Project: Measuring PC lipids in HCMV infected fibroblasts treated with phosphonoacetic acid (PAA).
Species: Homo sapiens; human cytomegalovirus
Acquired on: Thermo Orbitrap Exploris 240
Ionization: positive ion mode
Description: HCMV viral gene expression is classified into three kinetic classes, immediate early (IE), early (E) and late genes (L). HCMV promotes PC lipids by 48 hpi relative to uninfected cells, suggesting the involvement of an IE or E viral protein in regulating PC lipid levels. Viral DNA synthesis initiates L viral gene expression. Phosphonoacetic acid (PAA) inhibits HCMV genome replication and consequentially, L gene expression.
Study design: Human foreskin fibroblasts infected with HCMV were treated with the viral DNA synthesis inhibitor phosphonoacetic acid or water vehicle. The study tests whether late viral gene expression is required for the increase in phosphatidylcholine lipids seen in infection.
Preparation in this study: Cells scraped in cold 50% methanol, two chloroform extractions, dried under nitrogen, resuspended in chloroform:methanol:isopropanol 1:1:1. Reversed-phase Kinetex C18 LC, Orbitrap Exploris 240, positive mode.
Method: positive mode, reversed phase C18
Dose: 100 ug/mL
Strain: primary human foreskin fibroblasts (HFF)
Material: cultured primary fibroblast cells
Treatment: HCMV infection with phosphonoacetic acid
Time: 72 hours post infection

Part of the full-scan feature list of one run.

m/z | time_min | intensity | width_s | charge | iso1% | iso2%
462.358 | 21.11 | 6.0e4 | 7 | - | - | -
559.493 | 21.12 | 1.0e5 | 45 | - | - | -
691.405 | 21.12 | 7.6e4 | 28 | - | - | -
489.313 | 21.12 | 7.3e4 | 21 | - | - | -
779.557 | 21.12 | 6.6e4 | 27 | - | - | -
614.483 | 21.14 | 6.7e4 | 13 | - | - | -
310.231 | 21.16 | 5.2e5 | 590 | - | - | -
300.072 | 21.16 | 1.1e5 | 27 | - | - | -
719.436 | 21.16 | 9.7e4 | 29 | - | - | -
363.944 | 21.16 | 9.6e4 | 24 | - | - | -
237.196 | 21.16 | 8.5e4 | 26 | - | - | -
209.165 | 21.16 | 6.1e4 | 20 | - | - | -
694.718 | 21.17 | 1.2e5 | 37 | - | - | -
820.521 | 21.17 | 1.1e5 | 55 | - | - | -
610.625 | 21.19 | 9.2e4 | 11 | - | - | -
762.218 | 21.19 | 8.8e4 | 15 | - | - | -
658.510 | 21.21 | 6.1e4 | 16 | - | - | -
304.229 | 21.22 | 7.2e4 | 16 | - | - | -
574.446 | 21.25 | 7.9e4 | 11 | - | - | -
236.173 | 21.25 | 6.4e4 | 9 | - | - | -
584.473 | 21.29 | 7.4e4 | 10 | - | - | -
578.441 | 21.29 | 6.9e4 | 7 | - | - | -
700.254 | 21.29 | 6.4e4 | 10 | - | - | -
362.926 | 21.30 | 8.9e4 | 21 | - | - | -
393.066 | 21.30 | 7.2e4 | 8 | - | - | -
210.185 | 21.32 | 1.0e5 | 29 | - | - | -
687.202 | 21.32 | 9.1e4 | 52 | - | - | -
207.186 | 21.32 | 8.3e4 | 35 | - | - | -
778.590 | 21.32 | 7.9e4 | 49 | - | - | -
445.120 | 21.32 | 7.2e4 | 13 | - | - | -
862.647 | 21.33 | 9.7e4 | 78 | - | - | -
600.466 | 21.33 | 6.7e4 | 12 | - | - | -
575.175 | 21.33 | 6.1e4 | 9 | - | - | -
514.845 | 21.35 | 1.3e5 | 40 | - | - | -
224.087 | 21.35 | 8.5e4 | 16 | - | - | -
558.451 | 21.35 | 8.4e4 | 11 | - | - | -
357.318 | 21.35 | 7.2e4 | 13 | - | - | -
473.439 | 21.35 | 6.5e4 | 19 | - | - | -
312.326 | 21.37 | 9.5e4 | 110 | - | - | -
641.887 | 21.37 | 8.5e4 | 14 | - | - | -
226.199 | 21.40 | 1.1e5 | 45 | - | - | -
379.917 | 21.40 | 8.8e4 | 39 | - | - | -
544.137 | 21.40 | 7.6e4 | 20 | - | - | -
533.439 | 21.41 | 8.0e4 | 48 | - | - | -
307.136 | 21.41 | 7.6e4 | 8 | - | - | -
471.452 | 21.41 | 6.8e4 | 7 | - | - | -
733.451 | 21.41 | 6.5e4 | 13 | - | - | -
507.424 | 21.41 | 6.2e4 | 8 | - | - | -
835.239 | 21.43 | 9.6e4 | 17 | - | - | -
226.159 | 21.43 | 6.9e4 | 12 | - | - | -
234.185 | 21.45 | 7.3e4 | 15 | - | - | -
213.204 | 21.45 | 6.9e4 | 26 | - | - | -
453.478 | 21.46 | 9.9e4 | 46 | - | - | -
482.891 | 21.46 | 7.0e4 | 40 | - | - | -
352.898 | 21.48 | 9.8e4 | 14 | - | - | -
779.593 | 21.48 | 6.9e4 | 8 | - | - | -
727.506 | 21.48 | 6.2e4 | 10 | - | - | -
558.451 | 21.49 | 9.2e4 | 28 | - | - | -
908.259 | 21.49 | 8.1e4 | 49 | - | - | -
266.223 | 21.49 | 7.9e4 | 40 | - | - | -
719.436 | 21.51 | 7.9e4 | 40 | - | - | -
489.313 | 21.51 | 7.2e4 | 22 | - | - | -
208.206 | 21.51 | 6.8e4 | 6 | - | - | -
548.266 | 21.51 | 6.7e4 | 10 | - | - | -
559.493 | 21.53 | 7.6e4 | 37 | - | - | -
462.358 | 21.53 | 7.0e4 | 7 | - | - | -
540.447 | 21.53 | 6.2e4 | 15 | - | - | -
224.201 | 21.53 | 6.1e4 | 4 | - | - | -
481.889 | 21.54 | 3.4e5 | 101 | - | - | -
626.282 | 21.54 | 1.2e5 | 15 | - | - | -
581.830 | 21.54 | 1.0e5 | 49 | - | - | -
422.326 | 21.54 | 9.1e4 | 110 | - | - | -
614.483 | 21.54 | 9.0e4 | 39 | - | - | -
379.014 | 21.54 | 7.5e4 | 10 | - | - | -
512.416 | 21.54 | 7.5e4 | 31 | - | - | -
297.219 | 21.56 | 2.6e5 | 275 | - | - | -
521.772 | 21.56 | 1.6e5 | 40 | - | - | -
590.478 | 21.56 | 1.3e5 | 50 | - | - | -
496.420 | 21.56 | 9.9e4 | 10 | - | - | -
535.824 | 21.56 | 9.8e4 | 64 | - | - | -
530.869 | 21.56 | 8.5e4 | 5 | - | - | -
738.549 | 21.56 | 7.5e4 | 48 | - | - | -
702.863 | 21.56 | 6.5e4 | 7 | - | - | -
531.853 | 21.57 | 1.0e5 | 77 | - | - | -
520.436 | 21.57 | 9.2e4 | 37 | - | - | -
578.441 | 21.57 | 8.7e4 | 9 | - | - | -
576.462 | 21.57 | 7.3e4 | 6 | - | - | -
593.598 | 21.59 | 9.2e4 | 47 | - | - | -
205.086 | 21.59 | 6.6e4 | 16 | - | - | -
393.066 | 21.59 | 6.3e4 | 11 | - | - | -
471.796 | 21.61 | 1.2e5 | 18 | - | - | -
753.568 | 21.61 | 1.0e5 | 74 | - | - | -
236.172 | 21.61 | 8.3e4 | 8 | - | - | -
511.847 | 21.62 | 1.7e5 | 51 | - | - | -
206.190 | 21.62 | 1.1e5 | 66 | - | - | -
556.442 | 21.62 | 8.1e4 | 23 | - | - | -
485.467 | 21.62 | 6.2e4 | 6 | - | - | -
685.435 | 21.64 | 6.9e4 | 8 | - | - | -
226.159 | 21.64 | 6.3e4 | 9 | - | - | -
237.196 | 21.65 | 9.1e4 | 18 | - | - | -
544.138 | 21.65 | 8.7e4 | 8 | - | - | -
298.211 | 21.65 | 7.5e4 | 14 | - | - | -
513.842 | 21.67 | 7.5e5 | 100 | - | - | -
573.900 | 21.67 | 1.9e5 | 90 | - | - | -
479.894 | 21.67 | 8.0e4 | 44 | - | - | -
410.788 | 21.67 | 7.3e4 | 18 | - | - | -
476.373 | 21.67 | 6.9e4 | 24 | - | - | -
408.788 | 21.69 | 1.3e5 | 12 | - | - | -
691.405 | 21.69 | 7.2e4 | 16 | - | - | -
592.457 | 21.69 | 6.8e4 | 8 | - | - | -
467.837 | 21.70 | 2.6e5 | 68 | - | - | -
210.185 | 21.70 | 7.2e4 | 9 | - | - | -
462.358 | 21.70 | 7.2e4 | 9 | - | - | -
230.211 | 21.70 | 6.1e4 | 19 | - | - | -
453.785 | 21.72 | 1.5e5 | 30 | - | - | -
470.812 | 21.74 | 1.9e5 | 72 | - | - | -
533.403 | 21.74 | 8.8e4 | 25 | - | - | -
240.232 | 21.74 | 8.1e4 | 46 | - | - | -
467.383 | 21.74 | 7.6e4 | 18 | - | - | -
600.467 | 21.74 | 6.7e4 | 10 | - | - | -
530.869 | 21.75 | 6.5e4 | 7 | - | - | -
300.072 | 21.78 | 8.9e4 | 6 | - | - | -
394.346 | 21.78 | 8.3e4 | 13 | - | - | -
862.647 | 21.78 | 6.5e4 | 18 | - | - | -
589.760 | 21.80 | 8.1e4 | 14 | - | - | -
468.389 | 21.80 | 7.2e4 | 8 | - | - | -
223.180 | 21.80 | 6.5e4 | 23 | - | - | -
388.254 | 21.82 | 7.3e4 | 8 | - | - | -
780.568 | 21.82 | 6.5e4 | 19 | - | - | -
980.595 | 21.83 | 9.4e4 | 6 | - | - | -
833.509 | 21.83 | 6.3e4 | 5 | - | - | -
520.333 | 21.85 | 7.9e5 | 5 | 1 | 26 | -
476.307 | 21.85 | 4.3e5 | 6 | 1 | 22 | -
876.531 | 21.85 | 1.7e5 | 4 | - | - | -
592.354 | 21.85 | 1.5e5 | 5 | - | - | -
432.280 | 21.85 | 1.5e5 | 8 | - | - | -
543.340 | 21.85 | 1.4e5 | 4 | - | - | -
1024.620 | 21.85 | 1.3e5 | 7 | 1 | 73 | -
1068.646 | 21.85 | 1.2e5 | 5 | 1 | 50 | -
548.328 | 21.85 | 1.1e5 | 4 | - | - | -
565.854 | 21.85 | 9.9e4 | 4 | - | - | -
680.703 | 21.85 | 6.9e4 | 32 | - | - | -
680.407 | 21.86 | 1.9e5 | 5 | - | - | -
636.380 | 21.86 | 1.8e5 | 5 | - | - | -
1112.673 | 21.86 | 1.3e5 | 5 | - | - | -
707.491 | 21.86 | 1.3e5 | 14 | - | - | -
920.557 | 21.86 | 1.3e5 | 6 | 1 | 77 | -
617.384 | 21.86 | 1.0e5 | 5 | - | - | -
578.338 | 21.86 | 8.8e4 | 10 | - | - | -
626.282 | 21.86 | 8.8e4 | 19 | - | - | -
1156.699 | 21.86 | 8.3e4 | 7 | - | - | -
608.385 | 21.88 | 7.1e5 | 6 | 1 | 25 | -
587.366 | 21.88 | 1.0e5 | 5 | 2 | 95 | -
724.432 | 21.88 | 1.0e5 | 5 | - | - | -
549.416 | 21.88 | 7.2e4 | 5 | - | - | -
661.411 | 21.88 | 6.0e4 | 7 | - | - | -
652.411 | 21.90 | 4.1e5 | 6 | 1 | 36 | -
768.459 | 21.90 | 9.4e4 | 5 | - | - | -
696.438 | 21.91 | 4.1e5 | 6 | 1 | 33 | -
609.880 | 21.91 | 1.2e5 | 6 | - | - | -
557.348 | 21.91 | 1.1e5 | 4 | - | - | -
513.322 | 21.91 | 1.1e5 | 6 | - | - | -
379.249 | 21.91 | 7.9e4 | 6 | - | - | -
1008.610 | 21.91 | 7.4e4 | 8 | - | - | -
571.429 | 21.91 | 6.8e4 | 4 | - | - | -
423.275 | 21.93 | 9.8e4 | 12 | - | - | -
352.898 | 21.93 | 7.8e4 | 30 | - | - | -
490.286 | 21.93 | 6.5e4 | 8 | - | - | -
446.259 | 21.93 | 6.4e4 | 6 | - | - | -
535.335 | 21.93 | 6.3e4 | 9 | - | - | -
1052.637 | 21.93 | 6.1e4 | 6 | - | - | -
740.464 | 21.94 | 3.2e5 | 7 | 1 | 38 | -
784.490 | 21.94 | 2.2e5 | 8 | 1 | 50 | -
295.957 | 21.94 | 9.0e4 | 17 | - | - | -
459.286 | 21.94 | 7.8e4 | 9 | - | - | -
854.812 | 21.94 | 7.5e4 | 14 | - | - | -
828.516 | 21.96 | 1.9e5 | 8 | 1 | 37 | -
872.651 | 21.96 | 7.5e4 | 25 | - | - | -
583.879 | 21.96 | 6.1e4 | 16 | - | - | -
415.273 | 21.98 | 2.2e5 | 18 | - | - | -
365.105 | 21.98 | 1.4e5 | 10 | - | - | -
445.288 | 21.98 | 1.4e5 | 9 | 2 | 42 | -
916.569 | 21.98 | 1.1e5 | 8 | 1 | 53 | -
518.317 | 21.98 | 7.2e4 | 9 | - | - | -
503.312 | 21.98 | 6.9e4 | 10 | - | - | -
362.926 | 21.99 | 3.9e5 | 18 | 1 | 13 | -
702.863 | 21.99 | 3.3e5 | 13 | - | - | -
489.314 | 21.99 | 2.5e5 | 11 | 2 | 38 | -
872.542 | 21.99 | 1.2e5 | 8 | 1 | 50 | -
974.813 | 21.99 | 1.0e5 | 15 | - | - | -
556.860 | 21.99 | 9.7e4 | 11 | - | - | -
579.361 | 21.99 | 9.5e4 | 6 | - | - | -
566.888 | 22.01 | 3.7e5 | 14 | 1 | 9 | -
906.826 | 22.01 | 1.7e5 | 9 | - | - | -
838.838 | 22.01 | 1.5e5 | 12 | - | - | -
624.847 | 22.01 | 1.2e5 | 14 | - | - | -
692.835 | 22.01 | 1.1e5 | 13 | - | - | -
1042.800 | 22.01 | 7.6e4 | 11 | - | - | -
828.810 | 22.01 | 7.1e4 | 12 | - | - | -
601.374 | 22.01 | 6.8e4 | 11 | - | - | -
1110.789 | 22.01 | 6.6e4 | 7 | - | - | -
1004.621 | 22.01 | 6.3e4 | 11 | - | - | -
719.853 | 22.01 | 6.2e4 | 10 | - | - | -
634.876 | 22.02 | 3.4e5 | 12 | - | - | -
511.327 | 22.02 | 2.2e5 | 12 | 2 | 58 | -
770.851 | 22.02 | 1.9e5 | 12 | - | - | -
467.301 | 22.02 | 1.6e5 | 9 | 2 | 57 | -
960.595 | 22.02 | 1.0e5 | 8 | 1 | 47 | -
760.822 | 22.02 | 1.0e5 | 16 | - | - | -
488.872 | 22.02 | 9.2e4 | 17 | - | - | -
651.866 | 22.02 | 8.4e4 | 16 | - | - | -
515.891 | 22.02 | 7.7e4 | 24 | - | - | -
676.864 | 22.02 | 6.4e4 | 8 | - | - | -
294.939 | 22.04 | 5.2e5 | 16 | - | - | -
498.901 | 22.04 | 2.7e5 | 11 | - | - | -
226.951 | 22.04 | 2.6e5 | 12 | - | - | -
533.340 | 22.04 | 2.3e5 | 11 | 2 | 62 | -
431.237 | 22.04 | 1.3e5 | 16 | - | - | -
582.862 | 22.04 | 1.2e5 | 17 | - | - | -
497.381 | 22.04 | 1.1e5 | 14 | - | - | -
786.825 | 22.04 | 9.8e4 | 13 | - | - | -
608.876 | 22.04 | 8.7e4 | 8 | - | - | -
718.837 | 22.04 | 8.7e4 | 19 | - | - | -
274.274 | 22.04 | 8.0e4 | 55 | - | - | -
540.889 | 22.04 | 6.3e4 | 9 | - | - | -
525.325 | 22.04 | 6.0e4 | 12 | - | - | -
555.354 | 22.06 | 2.1e5 | 10 | 2 | 49 | -
310.913 | 22.06 | 1.0e5 | 15 | - | - | -
514.875 | 22.06 | 8.7e4 | 14 | - | - | -
577.367 | 22.07 | 2.3e5 | 13 | 2 | 53 | -
599.380 | 22.09 | 1.9e5 | 12 | 2 | 54 | -
665.921 | 22.09 | 1.0e5 | 11 | - | - | -
378.900 | 22.09 | 7.5e4 | 15 | - | - | -
278.245 | 22.09 | 6.6e4 | 21 | - | - | -
687.934 | 22.11 | 8.2e4 | 14 | - | - | -
606.369 | 22.11 | 6.0e4 | 11 | 2 | 51 | -
650.850 | 22.12 | 9.9e4 | 15 | - | - | -
791.563 | 22.12 | 6.3e4 | 9 | - | - | -
643.406 | 22.14 | 1.9e5 | 13 | 2 | 44 | -
621.393 | 22.14 | 1.8e5 | 16 | 2 | 58 | -
665.419 | 22.14 | 1.4e5 | 12 | 1 | 40 | -
216.196 | 22.15 | 9.6e4 | 40 | - | - | -
790.559 | 22.17 | 1.1e5 | 22 | - | - | -
255.978 | 22.17 | 6.5e4 | 17 | - | - | -
731.459 | 22.17 | 6.1e4 | 13 | 2 | 73 | -
323.966 | 22.20 | 7.3e4 | 13 | - | - | -
687.433 | 22.22 | 9.8e4 | 15 | - | - | -
709.446 | 22.22 | 6.8e4 | 14 | 2 | 70 | -
262.050 | 22.28 | 1.4e5 | 4 | - | - | -
230.211 | 22.28 | 8.7e4 | 46 | - | - | -
760.585 | 22.30 | 5.2e5 | 4 | 1 | 48 | -
786.601 | 22.30 | 3.0e5 | 8 | - | - | -
788.617 | 22.30 | 2.1e5 | 4 | - | - | -
379.014 | 22.30 | 1.8e5 | 5 | - | - | -
732.553 | 22.30 | 1.6e5 | 5 | - | - | -
393.066 | 22.30 | 1.0e5 | 4 | - | - | -
760.585 | 22.38 | 4.8e5 | 4 | 1 | 38 | -
732.554 | 22.38 | 2.7e5 | 4 | 1 | 37 | -
786.601 | 22.38 | 2.2e5 | 4 | 1 | 48 | -
758.570 | 22.38 | 1.1e5 | 4 | - | - | -
788.615 | 22.38 | 1.1e5 | 4 | - | - | -
703.575 | 22.38 | 1.1e5 | 8 | - | - | -
306.852 | 22.43 | 6.5e4 | 21 | - | - | -
248.025 | 22.43 | 6.1e4 | 45 | - | - | -
760.585 | 22.46 | 4.9e5 | 8 | 1 | 35 | -
786.601 | 22.46 | 2.0e5 | 8 | - | - | -
732.554 | 22.46 | 1.4e5 | 8 | 1 | 60 | 26
758.569 | 22.46 | 1.3e5 | 5 | - | - | -
703.575 | 22.46 | 6.8e4 | 5 | - | - | -
788.616 | 22.48 | 8.4e4 | 8 | - | - | -
379.014 | 22.57 | 1.3e5 | 7 | - | - | -
393.066 | 22.57 | 8.5e4 | 6 | - | - | -
350.982 | 22.57 | 7.2e4 | 9 | - | - | -
470.812 | 22.62 | 6.6e4 | 5 | - | - | -
788.615 | 22.64 | 6.1e4 | 5 | - | - | -
379.014 | 22.79 | 8.6e4 | 6 | - | - | -
350.982 | 22.79 | 6.9e4 | 9 | - | - | -
467.837 | 22.92 | 1.0e5 | 5 | - | - | -
513.843 | 23.03 | 1.8e5 | 5 | - | - | -
467.837 | 23.03 | 8.6e4 | 5 | - | - | -
485.811 | 23.03 | 6.9e4 | 5 | - | - | -
485.811 | 23.14 | 1.2e5 | 4 | - | - | -
467.837 | 23.14 | 1.0e5 | 4 | - | - | -
471.796 | 23.14 | 9.0e4 | 5 | - | - | -
481.889 | 23.14 | 8.0e4 | 6 | - | - | -
453.785 | 23.14 | 7.6e4 | 5 | - | - | -
453.858 | 23.14 | 6.3e4 | 6 | - | - | -
363.790 | 23.26 | 7.9e5 | 6 | - | - | -
379.014 | 23.26 | 6.8e5 | 4 | - | - | -
350.982 | 23.26 | 6.8e5 | 4 | - | - | -
498.844 | 23.26 | 4.3e5 | 4 | - | - | -
393.066 | 23.26 | 3.1e5 | 5 | - | - | -
521.772 | 23.26 | 2.0e5 | 4 | - | - | -
365.035 | 23.26 | 1.9e5 | 5 | - | - | -
322.951 | 23.26 | 1.9e5 | 6 | - | - | -
507.793 | 23.26 | 1.9e5 | 5 | - | - | -
760.585 | 23.26 | 8.7e4 | 6 | - | - | -
663.454 | 23.26 | 7.0e4 | 6 | 1 | 61 | -
262.050 | 23.26 | 6.5e4 | 4 | - | - | -
521.846 | 23.26 | 6.0e4 | 4 | - | - | -
760.585 | 23.62 | 1.0e5 | 5 | - | - | -
513.843 | 23.89 | 6.7e4 | 5 | - | - | -
760.585 | 24.07 | 2.5e5 | 5 | - | - | -
732.554 | 24.07 | 1.5e5 | 3 | - | - | -
758.570 | 24.07 | 8.7e4 | 5 | - | - | -
788.616 | 24.07 | 6.6e4 | 4 | - | - | -
288.922 | 24.14 | 9.2e4 | 137 | - | - | -
513.842 | 24.23 | 4.1e5 | 6 | - | - | -
513.842 | 24.41 | 5.1e5 | 3 | - | - | -
760.586 | 24.46 | 1.0e5 | 8 | - | - | -
467.837 | 25.39 | 7.4e4 | 4 | - | - | -
485.811 | 25.39 | 6.6e4 | 6 | - | - | -
513.842 | 25.60 | 1.6e5 | 4 | - | - | -
350.982 | 25.60 | 9.3e4 | 6 | - | - | -
485.811 | 25.60 | 7.3e4 | 5 | - | - | -
439.806 | 25.92 | 7.2e5 | 4 | - | - | -
350.982 | 25.92 | 6.3e5 | 4 | - | - | -
511.847 | 25.92 | 5.5e5 | 6 | - | - | -
453.858 | 25.92 | 5.4e5 | 6 | - | - | -
481.889 | 25.92 | 5.0e5 | 6 | - | - | -
408.787 | 25.92 | 4.0e5 | 6 | - | - | -
379.014 | 25.92 | 3.8e5 | 5 | - | - | -
322.951 | 25.92 | 2.2e5 | 4 | - | - | -
393.066 | 25.92 | 2.0e5 | 5 | - | - | -
521.772 | 25.92 | 1.6e5 | 7 | - | - | -
338.342 | 25.92 | 1.5e5 | 4 | 1 | 23 | -
507.793 | 25.92 | 1.4e5 | 6 | - | - | -
366.373 | 25.92 | 1.0e5 | 4 | - | - | -
663.454 | 25.92 | 8.1e4 | 5 | - | - | -
392.815 | 25.92 | 6.9e4 | 5 | - | - | -
330.845 | 25.92 | 6.2e4 | 7 | - | - | -
513.842 | 26.36 | 9.7e4 | 6 | - | - | -
317.172 | 26.48 | 7.7e4 | 18 | - | - | -
274.274 | 26.49 | 1.2e5 | 16 | - | - | -
295.190 | 26.49 | 8.6e4 | 11 | - | - | -
430.888 | 26.49 | 6.5e4 | 31 | - | - | -
612.182 | 26.49 | 6.3e4 | 178 | - | - | -
762.219 | 26.54 | 7.1e4 | 106 | - | - | -
221.117 | 26.56 | 1.4e5 | 31 | - | - | -
587.367 | 26.56 | 9.4e4 | 8 | 2 | 44 | -
543.340 | 26.56 | 9.2e4 | 10 | 2 | 83 | -
609.380 | 26.56 | 7.0e4 | 13 | 2 | 63 | -
521.829 | 26.56 | 6.7e4 | 8 | - | - | -
893.545 | 26.57 | 8.3e4 | 9 | - | - | -
499.314 | 26.57 | 7.8e4 | 17 | 2 | 66 | -
654.313 | 26.57 | 6.6e4 | 11 | - | - | -
760.463 | 26.59 | 1.4e5 | 14 | - | - | -
980.595 | 26.59 | 9.3e4 | 10 | 1 | 89 | -
565.353 | 26.59 | 8.9e4 | 6 | 2 | 55 | -
1024.621 | 26.59 | 8.5e4 | 11 | 1 | 53 | -
291.195 | 26.59 | 7.6e4 | 18 | - | - | -
432.885 | 26.59 | 6.5e4 | 17 | - | - | -
625.237 | 26.59 | 6.4e4 | 28 | - | - | -
290.269 | 26.61 | 8.6e4 | 15 | - | - | -
327.008 | 26.61 | 6.3e4 | 20 | - | - | -
372.217 | 26.62 | 1.7e5 | 20 | - | - | -
936.567 | 26.62 | 1.1e5 | 14 | - | - | -
309.206 | 26.62 | 9.6e4 | 15 | - | - | -
501.408 | 26.62 | 6.7e4 | 11 | - | - | -
848.515 | 26.64 | 1.7e5 | 12 | - | - | -
892.542 | 26.64 | 1.3e5 | 14 | - | - | -
251.164 | 26.64 | 9.2e4 | 38 | - | - | -
296.222 | 26.64 | 6.6e4 | 14 | - | - | -
371.163 | 26.64 | 6.3e4 | 14 | - | - | -
399.251 | 26.65 | 1.7e5 | 14 | - | - | -
804.489 | 26.65 | 1.7e5 | 10 | 1 | 57 | -
732.550 | 26.65 | 9.1e4 | 14 | - | - | -
529.439 | 26.65 | 8.8e4 | 7 | - | - | -
327.078 | 26.65 | 8.2e4 | 15 | - | - | -
761.467 | 26.65 | 7.7e4 | 10 | - | - | -
515.424 | 26.65 | 7.6e4 | 14 | - | - | -
617.384 | 26.65 | 7.6e4 | 9 | - | - | -
639.398 | 26.65 | 6.7e4 | 7 | - | - | -
225.209 | 26.65 | 6.2e4 | 15 | - | - | -
313.143 | 26.67 | 3.7e5 | 20 | 1 | 24 | -
277.180 | 26.67 | 2.1e5 | 31 | - | - | -
716.437 | 26.67 | 1.7e5 | 9 | 1 | 48 | -
205.086 | 26.67 | 1.6e5 | 25 | - | - | -
595.371 | 26.67 | 1.3e5 | 8 | - | - | -
236.173 | 26.67 | 8.4e4 | 35 | - | - | -
678.479 | 26.67 | 7.7e4 | 7 | - | - | -
329.159 | 26.69 | 1.4e5 | 14 | - | - | -
249.185 | 26.69 | 1.1e5 | 15 | - | - | -
573.358 | 26.69 | 1.0e5 | 13 | 2 | 69 | -
361.222 | 26.69 | 7.1e4 | 17 | - | - | -
297.082 | 26.69 | 6.5e4 | 15 | - | - | -
327.272 | 26.69 | 6.0e4 | 11 | - | - | -
228.232 | 26.70 | 1.9e5 | 27 | - | - | -
644.494 | 26.70 | 1.4e5 | 16 | - | - | -
402.358 | 26.70 | 1.3e5 | 12 | - | - | -
1040.632 | 26.70 | 1.2e5 | 10 | - | - | -
1128.682 | 26.70 | 1.1e5 | 11 | - | - | -
500.371 | 26.70 | 9.9e4 | 14 | - | - | -
672.410 | 26.70 | 9.4e4 | 14 | - | - | -
486.355 | 26.70 | 9.0e4 | 7 | - | - | -
1084.657 | 26.70 | 8.6e4 | 8 | - | - | -
217.107 | 26.70 | 7.8e4 | 271 | - | - | -
700.254 | 26.70 | 6.5e4 | 18 | - | - | -
248.025 | 26.70 | 6.1e4 | 12 | - | - | -
386.233 | 26.72 | 1.2e5 | 16 | - | - | -
